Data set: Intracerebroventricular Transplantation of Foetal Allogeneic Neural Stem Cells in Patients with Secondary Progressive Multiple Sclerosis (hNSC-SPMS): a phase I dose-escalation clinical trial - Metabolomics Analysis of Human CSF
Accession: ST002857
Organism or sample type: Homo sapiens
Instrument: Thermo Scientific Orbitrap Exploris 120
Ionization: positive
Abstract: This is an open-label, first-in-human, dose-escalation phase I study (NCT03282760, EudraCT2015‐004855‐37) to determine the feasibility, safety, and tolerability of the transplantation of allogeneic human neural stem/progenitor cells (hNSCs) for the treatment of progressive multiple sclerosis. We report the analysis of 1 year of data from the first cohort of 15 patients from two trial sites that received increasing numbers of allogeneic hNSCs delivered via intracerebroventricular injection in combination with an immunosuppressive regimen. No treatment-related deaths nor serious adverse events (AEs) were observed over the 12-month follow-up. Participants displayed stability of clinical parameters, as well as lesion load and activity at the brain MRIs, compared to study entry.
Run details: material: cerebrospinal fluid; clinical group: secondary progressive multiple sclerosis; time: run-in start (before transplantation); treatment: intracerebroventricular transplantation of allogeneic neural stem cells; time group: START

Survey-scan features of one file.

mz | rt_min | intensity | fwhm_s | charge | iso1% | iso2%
456.1682 | 3.83 | 1.8e5 | 4 | - | - | -
336.2780 | 3.84 | 2.7e5 | 6 | - | - | -
125.9537 | 3.84 | 1.6e5 | 3 | - | - | -
168.9986 | 3.84 | 1.4e5 | 2 | - | - | -
594.1585 | 3.84 | 2.8e5 | 16 | - | - | -
535.1706 | 3.84 | 1.9e5 | 10 | - | - | -
132.0037 | 3.85 | 2.8e5 | 13 | - | - | -
357.3015 | 3.85 | 1.8e5 | 3 | - | - | -
333.5478 | 3.85 | 1.6e5 | 1 | - | - | -
123.0405 | 3.85 | 1.4e5 | 2 | - | - | -
536.1662 | 3.85 | 1.1e5 | 2 | - | - | -
173.0301 | 3.86 | 5.8e5 | 11 | - | - | -
141.9950 | 3.86 | 1.9e5 | 12 | - | - | -
193.9891 | 3.86 | 1.3e5 | 5 | - | - | -
668.1776 | 3.86 | 1.4e5 | 4 | - | - | -
521.1356 | 3.87 | 3.2e5 | 18 | 1 | 38 | -
119.0294 | 3.87 | 2.8e5 | 2 | - | - | -
251.9346 | 3.87 | 2.1e5 | 8 | - | - | -
327.2531 | 3.87 | 1.8e5 | 10 | - | - | -
174.1277 | 3.87 | 1.3e5 | 5 | - | - | -
300.2615 | 3.87 | 1.2e5 | 5 | - | - | -
155.9744 | 3.87 | 1.1e5 | 5 | - | - | -
150.0142 | 3.87 | 4.5e5 | 15 | - | - | -
249.9390 | 3.87 | 2.4e5 | 13 | - | - | -
338.3419 | 3.87 | 1.4e5 | 2 | - | - | -
92.5035 | 3.87 | 1.2e5 | 2 | - | - | -
829.6962 | 3.88 | 5.0e5 | 1 | - | - | -
98.0162 | 3.88 | 2.2e5 | 5 | - | - | -
737.6200 | 3.88 | 5.4e5 | 4 | - | - | -
737.3967 | 3.88 | 3.6e5 | 1 | 3 | 175 | -
835.9191 | 3.88 | 3.6e5 | 4 | - | - | -
891.5139 | 3.88 | 2.0e5 | 2 | - | - | -
954.1226 | 3.88 | 1.9e5 | 2 | - | - | -
112.0211 | 3.88 | 1.7e5 | 2 | - | - | -
110.5416 | 3.88 | 1.6e5 | 3 | - | - | -
891.4458 | 3.88 | 3.7e5 | 3 | - | - | -
737.9547 | 3.88 | 3.5e5 | 4 | - | - | -
829.5716 | 3.88 | 3.3e5 | 2 | - | - | -
835.0438 | 3.88 | 3.2e5 | 2 | 1 | 72 | -
829.8228 | 3.88 | 2.9e5 | 4 | - | - | -
948.0813 | 3.88 | 2.7e5 | 2 | - | - | -
663.8590 | 3.88 | 2.6e5 | 3 | - | - | -
769.6449 | 3.88 | 1.6e5 | 2 | - | - | -
128.0707 | 3.88 | 1.4e5 | 3 | - | - | -
737.5087 | 3.89 | 4.9e5 | 2 | 3 | 75 | -
862.4724 | 3.89 | 2.0e5 | 2 | - | - | -
947.9369 | 3.89 | 1.6e5 | 2 | - | - | -
172.9563 | 3.89 | 7.4e5 | 11 | - | - | -
891.6465 | 3.89 | 4.1e5 | 2 | - | - | -
835.7315 | 3.89 | 3.0e5 | 1 | - | - | -
664.0598 | 3.89 | 3.0e5 | 2 | - | - | -
959.4945 | 3.89 | 2.9e5 | 3 | - | - | -
786.9239 | 3.89 | 2.8e5 | 2 | - | - | -
664.1593 | 3.89 | 2.4e5 | 2 | - | - | -
829.4459 | 3.89 | 2.4e5 | 3 | - | - | -
830.1981 | 3.89 | 1.9e5 | 1 | - | - | -
486.1129 | 3.89 | 1.8e5 | 9 | - | - | -
237.2213 | 3.89 | 1.2e5 | 3 | - | - | -
891.9125 | 3.90 | 2.8e5 | 2 | - | - | -
835.9816 | 3.90 | 2.7e5 | 2 | - | - | -
174.9534 | 3.90 | 2.4e5 | 6 | - | - | -
664.2597 | 3.90 | 1.9e5 | 1 | - | - | -
835.8568 | 3.90 | 3.2e5 | 4 | - | - | -
955.4793 | 3.90 | 1.3e5 | 3 | - | - | -
955.4055 | 3.91 | 2.2e5 | 3 | - | - | -
955.3355 | 3.91 | 2.1e5 | 3 | - | - | -
786.8673 | 3.91 | 2.3e5 | 3 | - | - | -
953.9799 | 3.91 | 2.0e5 | 2 | - | - | -
199.0294 | 3.92 | 1.5e5 | 12 | - | - | -
140.9958 | 3.92 | 1.4e5 | 6 | - | - | -
955.0494 | 3.92 | 4.3e5 | 2 | - | - | -
891.3804 | 3.92 | 2.5e5 | 3 | 3 | 120 | -
111.0234 | 3.92 | 2.3e5 | 2 | - | - | -
595.1558 | 3.92 | 1.6e5 | 21 | - | - | -
338.3418 | 3.92 | 1.3e5 | 2 | - | - | -
130.1591 | 3.92 | 1.2e5 | 3 | - | - | -
954.0489 | 3.93 | 2.5e5 | 5 | - | - | -
786.8073 | 3.93 | 2.1e5 | 2 | - | - | -
891.5799 | 3.93 | 4.2e5 | 4 | - | - | -
891.7799 | 3.93 | 2.7e5 | 4 | - | - | -
786.9834 | 3.93 | 1.1e5 | 2 | - | - | -
522.1369 | 3.94 | 9.9e4 | 1 | - | - | -
955.1947 | 3.94 | 2.3e5 | 4 | - | - | -
151.0353 | 3.94 | 1.2e5 | 12 | - | - | -
890.4468 | 3.95 | 2.6e5 | 2 | 1 | 72 | -
786.7468 | 3.95 | 1.6e5 | 3 | - | - | -
835.9811 | 3.95 | 2.2e5 | 2 | - | - | -
890.7141 | 3.95 | 1.5e5 | 3 | - | - | -
94.5456 | 3.95 | 1.3e5 | 10 | - | - | -
193.9300 | 3.95 | 1.3e5 | 2 | - | - | -
83.5359 | 3.95 | 1.2e5 | 2 | - | - | -
836.1025 | 3.96 | 1.5e5 | 2 | - | - | -
199.1805 | 3.96 | 9.9e4 | 9 | - | - | -
112.5197 | 3.96 | 3.7e5 | 5 | - | - | -
318.8866 | 3.96 | 1.8e5 | 8 | - | - | -
108.0231 | 3.96 | 1.1e5 | 3 | - | - | -
954.1922 | 3.97 | 2.9e5 | 3 | - | - | -
93.0042 | 3.97 | 3.6e5 | 14 | - | - | -
119.0294 | 3.97 | 2.6e5 | 2 | - | - | -
785.9264 | 3.97 | 1.8e5 | 2 | - | - | -
890.6472 | 3.97 | 1.7e5 | 1 | - | - | -
83.0376 | 3.97 | 1.0e5 | 7 | - | - | -
193.9891 | 3.97 | 9.8e4 | 5 | - | - | -
110.0096 | 3.97 | 8.7e4 | 2 | - | - | -
448.1173 | 3.97 | 8.4e4 | 3 | - | - | -
333.0474 | 3.97 | 2.0e5 | 4 | - | - | -
300.0552 | 3.97 | 1.8e5 | 7 | - | - | -
164.9814 | 3.97 | 7.9e4 | 3 | - | - | -
891.3779 | 3.98 | 2.4e5 | 2 | - | - | -
111.0234 | 3.98 | 2.2e5 | 8 | - | - | -
94.0033 | 3.98 | 1.9e5 | 6 | - | - | -
114.5167 | 3.98 | 1.7e5 | 14 | - | - | -
83.0605 | 3.98 | 1.5e5 | 12 | - | - | -
145.9792 | 3.98 | 1.2e5 | 9 | - | - | -
248.1475 | 3.98 | 1.1e5 | 2 | - | - | -
140.0683 | 3.98 | 1.4e5 | 2 | - | - | -
296.5380 | 3.98 | 1.4e5 | 5 | - | - | -
160.0055 | 3.98 | 1.3e5 | 5 | - | - | -
183.9822 | 3.98 | 1.1e5 | 5 | - | - | -
891.5125 | 3.99 | 2.5e5 | 3 | - | - | -
110.5416 | 3.99 | 9.1e4 | 14 | - | - | -
184.0015 | 3.99 | 8.9e4 | 2 | - | - | -
133.9747 | 3.99 | 7.7e4 | 13 | - | - | -
287.9802 | 3.99 | 7.0e4 | 2 | - | - | -
119.0294 | 3.99 | 2.7e5 | 2 | - | - | -
112.0211 | 3.99 | 1.8e5 | 5 | - | - | -
538.1498 | 3.99 | 1.2e5 | 17 | - | - | -
338.3419 | 3.99 | 1.2e5 | 6 | - | - | -
100.5130 | 3.99 | 9.8e4 | 11 | - | - | -
145.0353 | 4.00 | 4.3e5 | 23 | - | - | -
113.5175 | 4.00 | 3.3e5 | 11 | - | - | -
84.0809 | 4.00 | 9.8e4 | 4 | - | - | -
160.9720 | 4.00 | 8.2e4 | 6 | - | - | -
359.8189 | 4.00 | 8.0e4 | 5 | - | - | -
129.5357 | 4.00 | 1.1e5 | 2 | - | - | -
190.0714 | 4.00 | 9.0e4 | 13 | - | - | -
119.5174 | 4.01 | 1.1e5 | 9 | - | - | -
123.9549 | 4.01 | 1.0e5 | 8 | - | - | -
631.1930 | 4.01 | 9.3e4 | 18 | - | - | -
557.1738 | 4.01 | 8.9e4 | 4 | - | - | -
313.2375 | 4.01 | 7.6e4 | 10 | - | - | -
158.0811 | 4.01 | 7.6e4 | 2 | - | - | -
836.0434 | 4.01 | 8.1e4 | 4 | - | - | -
115.5164 | 4.01 | 6.1e4 | 2 | - | - | -
107.5175 | 4.01 | 1.1e5 | 9 | - | - | -
77.0011 | 4.01 | 1.1e5 | 6 | - | - | -
143.9590 | 4.01 | 9.6e4 | 12 | - | - | -
333.5475 | 4.02 | 9.2e4 | 3 | - | - | -
120.0267 | 4.02 | 8.1e4 | 8 | - | - | -
111.5302 | 4.02 | 8.0e4 | 5 | - | - | -
259.0286 | 4.02 | 1.5e5 | 8 | - | - | -
247.9433 | 4.02 | 1.1e5 | 11 | - | - | -
108.5177 | 4.02 | 1.0e5 | 5 | - | - | -
248.1476 | 4.02 | 1.0e5 | 5 | - | - | -
162.9844 | 4.02 | 7.0e4 | 6 | - | - | -
90.5071 | 4.03 | 7.4e5 | 2 | - | - | -
102.0095 | 4.03 | 2.4e5 | 16 | - | - | -
67.9959 | 4.03 | 8.4e4 | 8 | - | - | -
110.0086 | 4.03 | 8.4e4 | 2 | - | - | -
118.0500 | 4.03 | 7.2e4 | 2 | - | - | -
281.0516 | 4.03 | 6.7e4 | 1 | - | - | -
223.0328 | 4.03 | 6.4e4 | 4 | - | - | -
98.0157 | 4.03 | 1.4e5 | 3 | - | - | -
955.3354 | 4.03 | 7.2e4 | 2 | - | - | -
113.5280 | 4.03 | 5.3e4 | 5 | - | - | -
115.9642 | 4.04 | 4.4e5 | 3 | - | - | -
297.0367 | 4.04 | 9.7e4 | 3 | - | - | -
127.9795 | 4.04 | 8.9e4 | 11 | - | - | -
187.9596 | 4.04 | 6.1e4 | 1 | - | - | -
90.5070 | 4.04 | 6.7e5 | 7 | - | - | -
184.9855 | 4.04 | 6.2e5 | 2 | - | - | -
95.0440 | 4.04 | 1.3e5 | 5 | - | - | -
103.0087 | 4.04 | 1.3e5 | 6 | - | - | -
83.5359 | 4.04 | 9.5e4 | 10 | - | - | -
287.9801 | 4.04 | 6.3e4 | 9 | - | - | -
132.9753 | 4.04 | 5.7e4 | 9 | - | - | -
225.1850 | 4.04 | 4.7e4 | 2 | - | - | -
89.0108 | 4.05 | 1.6e5 | 5 | - | - | -
96.9609 | 4.05 | 1.4e5 | 11 | - | - | -
172.9939 | 4.05 | 7.4e4 | 16 | - | - | -
954.0480 | 4.05 | 6.9e4 | 2 | - | - | -
487.1098 | 4.05 | 5.5e4 | 3 | - | - | -
141.0911 | 4.05 | 5.3e4 | 2 | - | - | -
201.9835 | 4.05 | 1.3e5 | 11 | - | - | -
168.4837 | 4.05 | 1.1e5 | 5 | - | - | -
155.9872 | 4.05 | 7.1e4 | 3 | - | - | -
157.0132 | 4.05 | 6.9e4 | 13 | - | - | -
191.9779 | 4.05 | 6.5e4 | 2 | - | - | -
196.9936 | 4.05 | 5.6e4 | 2 | - | - | -
156.9758 | 4.06 | 1.5e5 | 15 | - | - | -
112.0211 | 4.06 | 1.4e5 | 2 | - | - | -
130.4920 | 4.06 | 8.5e4 | 4 | - | - | -
596.1383 | 4.06 | 6.7e4 | 4 | - | - | -
265.2527 | 4.06 | 6.3e4 | 3 | - | - | -
169.0059 | 4.06 | 5.9e4 | 3 | - | - | -
201.9909 | 4.06 | 2.0e5 | 25 | - | - | -
742.1968 | 4.06 | 6.9e4 | 6 | - | - | -
146.9614 | 4.06 | 6.5e4 | 16 | - | - | -
115.9642 | 4.06 | 4.2e5 | 2 | - | - | -
156.9906 | 4.06 | 3.8e5 | 6 | - | - | -
129.5357 | 4.06 | 7.0e4 | 1 | - | - | -
113.0710 | 4.06 | 5.1e4 | 2 | - | - | -
134.9725 | 4.06 | 4.9e4 | 2 | - | - | -
254.2196 | 4.06 | 4.8e4 | 2 | - | - | -
125.9537 | 4.07 | 7.9e4 | 6 | - | - | -
101.0113 | 4.07 | 7.6e4 | 5 | - | - | -
267.2684 | 4.07 | 6.4e4 | 5 | - | - | -
78.9990 | 4.07 | 7.5e4 | 2 | - | - | -
356.0695 | 4.07 | 6.9e4 | 1 | - | - | -
165.9828 | 4.07 | 5.8e4 | 4 | - | - | -
104.0708 | 4.07 | 5.7e4 | 4 | - | - | -
299.9127 | 4.08 | 2.0e5 | 16 | - | - | -
72.9371 | 4.08 | 1.0e5 | 12 | - | - | -
173.9847 | 4.08 | 6.3e4 | 3 | - | - | -
184.9855 | 4.08 | 4.9e5 | 1 | - | - | -
91.0276 | 4.08 | 9.0e4 | 2 | - | - | -
100.0396 | 4.08 | 6.4e4 | 2 | - | - | -
234.6336 | 4.08 | 6.3e4 | 4 | - | - | -
204.1031 | 4.08 | 6.2e4 | 3 | - | - | -
415.0371 | 4.08 | 6.1e4 | 4 | - | - | -
186.0761 | 4.08 | 5.7e4 | 3 | - | - | -
224.9885 | 4.08 | 4.8e4 | 3 | - | - | -
217.9985 | 4.09 | 1.3e5 | 12 | - | - | -
404.8165 | 4.09 | 9.7e4 | 11 | - | - | -
610.1846 | 4.09 | 8.6e4 | 23 | - | - | -
114.9609 | 4.09 | 6.1e4 | 2 | - | - | -
87.0918 | 4.09 | 5.9e4 | 8 | - | - | -
182.9618 | 4.09 | 5.8e4 | 6 | - | - | -
147.9705 | 4.09 | 3.8e5 | 13 | - | - | -
193.9890 | 4.09 | 7.9e4 | 4 | - | - | -
200.9883 | 4.09 | 7.5e4 | 8 | - | - | -
111.9846 | 4.09 | 7.4e4 | 16 | - | - | -
373.1048 | 4.09 | 6.8e4 | 2 | - | - | -
132.9777 | 4.09 | 5.7e4 | 2 | - | - | -
160.9710 | 4.09 | 5.1e4 | 6 | - | - | -
242.9825 | 4.10 | 2.7e5 | 22 | - | - | -
448.1174 | 4.10 | 1.0e5 | 6 | - | - | -
302.8963 | 4.10 | 5.9e4 | 6 | - | - | -
184.9855 | 4.10 | 5.1e5 | 4 | - | - | -
115.9642 | 4.10 | 3.7e5 | 4 | - | - | -
294.8629 | 4.10 | 8.5e4 | 19 | - | - | -
111.5302 | 4.10 | 6.4e4 | 6 | - | - | -
119.0294 | 4.10 | 2.3e5 | 6 | - | - | -
200.9912 | 4.10 | 1.3e5 | 11 | - | - | -
86.0065 | 4.10 | 6.2e4 | 2 | - | - | -
104.0085 | 4.10 | 6.0e4 | 4 | - | - | -
259.8941 | 4.10 | 5.4e4 | 3 | - | - | -
215.1278 | 4.10 | 5.1e4 | 2 | - | - | -
201.0083 | 4.11 | 9.9e4 | 9 | - | - | -
297.0368 | 4.11 | 8.6e4 | 5 | - | - | -
118.0296 | 4.11 | 4.8e4 | 4 | - | - | -
172.1332 | 4.11 | 4.6e4 | 2 | - | - | -
159.9619 | 4.11 | 1.8e5 | 18 | - | - | -
356.0695 | 4.11 | 6.3e4 | 2 | - | - | -
193.9773 | 4.11 | 5.3e4 | 8 | - | - | -
232.9801 | 4.11 | 5.3e4 | 15 | - | - | -
300.5553 | 4.11 | 5.2e4 | 2 | - | - | -
140.9873 | 4.11 | 5.0e4 | 4 | - | - | -
98.0161 | 4.12 | 1.4e5 | 2 | - | - | -
112.0208 | 4.12 | 1.1e5 | 3 | - | - | -
155.9871 | 4.12 | 4.9e4 | 2 | - | - | -
156.9660 | 4.12 | 5.3e5 | 18 | - | - | -
169.9773 | 4.12 | 3.2e5 | 17 | - | - | -
159.9647 | 4.12 | 2.6e5 | 20 | - | - | -
82.0224 | 4.12 | 5.3e4 | 2 | - | - | -
69.4952 | 4.12 | 5.3e4 | 5 | - | - | -
363.7901 | 4.12 | 5.0e4 | 3 | - | - | -
98.0140 | 4.13 | 3.1e5 | 4 | - | - | -
236.9387 | 4.13 | 1.1e5 | 10 | - | - | -
174.9765 | 4.13 | 8.9e4 | 18 | - | - | -
175.9766 | 4.13 | 8.6e4 | 16 | - | - | -
258.8862 | 4.13 | 7.3e4 | 20 | - | - | -
91.0087 | 4.13 | 6.0e4 | 4 | - | - | -
125.5296 | 4.13 | 5.5e4 | 3 | - | - | -
244.9981 | 4.13 | 5.4e4 | 2 | - | - | -
225.1484 | 4.13 | 5.6e4 | 3 | - | - | -
171.1016 | 4.13 | 5.5e4 | 5 | - | - | -
203.9715 | 4.13 | 4.9e4 | 2 | - | - | -
267.2319 | 4.13 | 4.8e4 | 5 | - | - | -
128.9509 | 4.14 | 2.5e5 | 20 | - | - | -
275.8889 | 4.14 | 8.1e4 | 14 | - | - | -
84.0809 | 4.14 | 5.7e4 | 8 | - | - | -
227.9828 | 4.14 | 2.6e5 | 15 | - | - | -
115.0173 | 4.14 | 6.5e4 | 2 | - | - | -
177.9742 | 4.14 | 6.2e4 | 4 | - | - | -
94.5468 | 4.14 | 5.9e4 | 11 | - | - | -
101.0114 | 4.14 | 5.8e4 | 5 | - | - | -
189.0083 | 4.14 | 5.8e4 | 17 | - | - | -
596.1558 | 4.14 | 5.7e4 | 2 | - | - | -
98.0162 | 4.15 | 1.0e5 | 2 | - | - | -
170.4693 | 4.15 | 8.8e4 | 6 | - | - | -
184.4855 | 4.15 | 7.4e4 | 2 | - | - | -
333.5475 | 4.15 | 6.2e4 | 10 | - | - | -
539.1471 | 4.15 | 5.8e4 | 4 | - | - | -
304.8916 | 4.15 | 3.3e5 | 23 | - | - | -
149.9559 | 4.15 | 1.7e5 | 8 | - | - | -
169.9976 | 4.15 | 1.7e5 | 16 | - | - | -
318.9073 | 4.15 | 5.6e4 | 3 | - | - | -
227.2007 | 4.15 | 4.9e4 | 3 | - | - | -
90.5070 | 4.15 | 5.0e5 | 4 | - | - | -
282.9104 | 4.15 | 9.5e4 | 18 | - | - | -
206.9379 | 4.15 | 9.2e4 | 14 | - | - | -
155.9873 | 4.15 | 6.4e4 | 5 | - | - | -
704.2123 | 4.15 | 5.8e4 | 7 | - | - | -
131.9037 | 4.15 | 5.1e4 | 6 | - | - | -
204.9668 | 4.16 | 2.3e5 | 18 | - | - | -
303.8838 | 4.16 | 1.5e5 | 14 | - | - | -
197.9925 | 4.16 | 1.4e5 | 11 | - | - | -
481.1575 | 4.16 | 8.4e4 | 7 | - | - | -
191.9780 | 4.16 | 5.6e4 | 10 | - | - | -
259.8941 | 4.16 | 5.5e4 | 9 | - | - | -
184.9855 | 4.16 | 3.9e5 | 2 | - | - | -
173.9886 | 4.16 | 2.0e5 | 14 | - | - | -
117.9347 | 4.16 | 8.7e4 | 15 | - | - | -
312.2534 | 4.16 | 6.3e4 | 12 | - | - | -
69.4951 | 4.16 | 6.1e4 | 2 | - | - | -
114.9716 | 4.17 | 3.5e5 | 28 | - | - | -
172.9961 | 4.17 | 1.1e5 | 8 | - | - | -
128.9712 | 4.17 | 7.8e4 | 21 | - | - | -
146.9729 | 4.17 | 5.9e4 | 2 | - | - | -
78.9990 | 4.17 | 5.5e4 | 1 | - | - | -
110.0602 | 4.17 | 4.6e4 | 5 | - | - | -
217.0032 | 4.17 | 1.1e5 | 12 | - | - | -
218.9937 | 4.17 | 7.1e4 | 3 | - | - | -
100.0396 | 4.17 | 5.8e4 | 5 | - | - | -
177.9671 | 4.17 | 5.6e4 | 15 | - | - | -
162.9673 | 4.17 | 5.0e4 | 3 | - | - | -
119.0295 | 4.18 | 2.2e5 | 9 | - | - | -
186.9926 | 4.18 | 1.5e5 | 18 | - | - | -
112.0208 | 4.18 | 9.2e4 | 4 | - | - | -
274.9014 | 4.18 | 5.4e4 | 8 | - | - | -
101.0115 | 4.18 | 5.2e4 | 3 | - | - | -
243.1592 | 4.18 | 5.1e4 | 7 | - | - | -
482.1542 | 4.18 | 5.1e4 | 2 | - | - | -
115.9642 | 4.18 | 2.9e5 | 3 | - | - | -
184.9609 | 4.18 | 1.4e5 | 16 | - | - | -
109.5155 | 4.18 | 7.0e4 | 3 | - | - | -
283.2268 | 4.18 | 5.9e4 | 27 | - | - | -
276.8967 | 4.19 | 3.7e5 | 25 | - | - | -
214.0036 | 4.19 | 1.2e5 | 16 | - | - | -
115.0755 | 4.19 | 6.8e4 | 2 | - | - | -
115.0173 | 4.19 | 5.4e4 | 2 | - | - | -
390.1117 | 4.19 | 5.0e4 | 1 | - | - | -
187.9595 | 4.19 | 8.9e4 | 13 | - | - | -
746.1549 | 4.19 | 5.3e4 | 4 | - | - | -
90.5072 | 4.20 | 4.0e5 | 1 | - | - | -
98.0162 | 4.20 | 1.5e5 | 3 | - | - | -
172.9963 | 4.20 | 9.0e4 | 6 | - | - | -
78.5005 | 4.20 | 7.9e4 | 3 | - | - | -
119.0897 | 4.20 | 6.3e4 | 16 | - | - | -
257.2669 | 4.20 | 5.4e4 | 14 | - | - | -
242.8912 | 4.20 | 7.5e4 | 22 | - | - | -
123.0554 | 4.20 | 5.4e4 | 4 | - | - | -
120.0264 | 4.20 | 5.3e4 | 2 | - | - | -
68.9935 | 4.21 | 7.8e5 | 1 | - | - | -
156.9906 | 4.21 | 2.0e5 | 2 | - | - | -
200.9913 | 4.21 | 1.3e5 | 2 | - | - | -
230.9825 | 4.21 | 8.7e4 | 10 | - | - | -
97.9689 | 4.21 | 7.3e4 | 6 | - | - | -
109.1013 | 4.21 | 6.7e4 | 4 | - | - | -
255.1955 | 4.21 | 5.9e4 | 5 | - | - | -
148.9533 | 4.21 | 5.6e4 | 5 | - | - | -
486.1130 | 4.21 | 5.6e4 | 7 | - | - | -
138.4952 | 4.21 | 5.1e4 | 5 | - | - | -
183.9822 | 4.21 | 5.1e4 | 1 | - | - | -
431.0682 | 4.21 | 4.6e4 | 2 | - | - | -
101.0599 | 4.22 | 6.0e4 | 4 | - | - | -
153.0910 | 4.22 | 6.1e4 | 4 | - | - | -
191.9827 | 4.22 | 5.5e4 | 3 | - | - | -
90.0915 | 4.22 | 5.2e4 | 2 | - | - | -
357.0670 | 4.22 | 4.8e4 | 5 | - | - | -
187.1263 | 4.23 | 5.7e4 | 15 | - | - | -
170.9815 | 4.23 | 5.4e4 | 7 | - | - | -
539.1472 | 4.23 | 5.1e4 | 4 | - | - | -
115.9642 | 4.23 | 2.8e5 | 3 | - | - | -
190.9930 | 4.23 | 5.1e4 | 7 | - | - | -
87.0442 | 4.23 | 5.0e4 | 5 | - | - | -
140.0685 | 4.23 | 4.9e4 | 3 | - | - | -
68.9935 | 4.24 | 7.8e5 | 5 | - | - | -
225.1485 | 4.24 | 5.5e4 | 6 | - | - | -
127.0755 | 4.24 | 5.1e4 | 4 | - | - | -
129.0660 | 4.24 | 4.8e4 | 4 | - | - | -
111.5302 | 4.24 | 5.1e4 | 3 | - | - | -
248.1476 | 4.24 | 4.7e4 | 4 | - | - | -
184.4854 | 4.24 | 5.4e4 | 5 | - | - | -
371.3156 | 4.24 | 5.0e4 | 7 | - | - | -
214.9876 | 4.24 | 4.8e4 | 6 | - | - | -
74.0600 | 4.25 | 5.7e4 | 4 | - | - | -
115.9642 | 4.26 | 2.7e5 | 2 | - | - | -
98.0149 | 4.27 | 3.1e5 | 1 | - | - | -
112.0209 | 4.27 | 6.9e4 | 5 | - | - | -
297.0370 | 4.27 | 5.2e4 | 4 | - | - | -
111.5302 | 4.27 | 4.8e4 | 2 | - | - | -
560.1323 | 4.27 | 4.7e4 | 10 | - | - | -
200.9911 | 4.28 | 7.7e4 | 3 | - | - | -
90.5070 | 4.28 | 4.2e5 | 3 | - | - | -
119.0295 | 4.28 | 1.5e5 | 2 | - | - | -
78.9990 | 4.28 | 5.2e4 | 4 | - | - | -
203.0855 | 4.28 | 1.7e5 | 18 | - | - | -
156.1019 | 4.28 | 5.0e4 | 7 | - | - | -
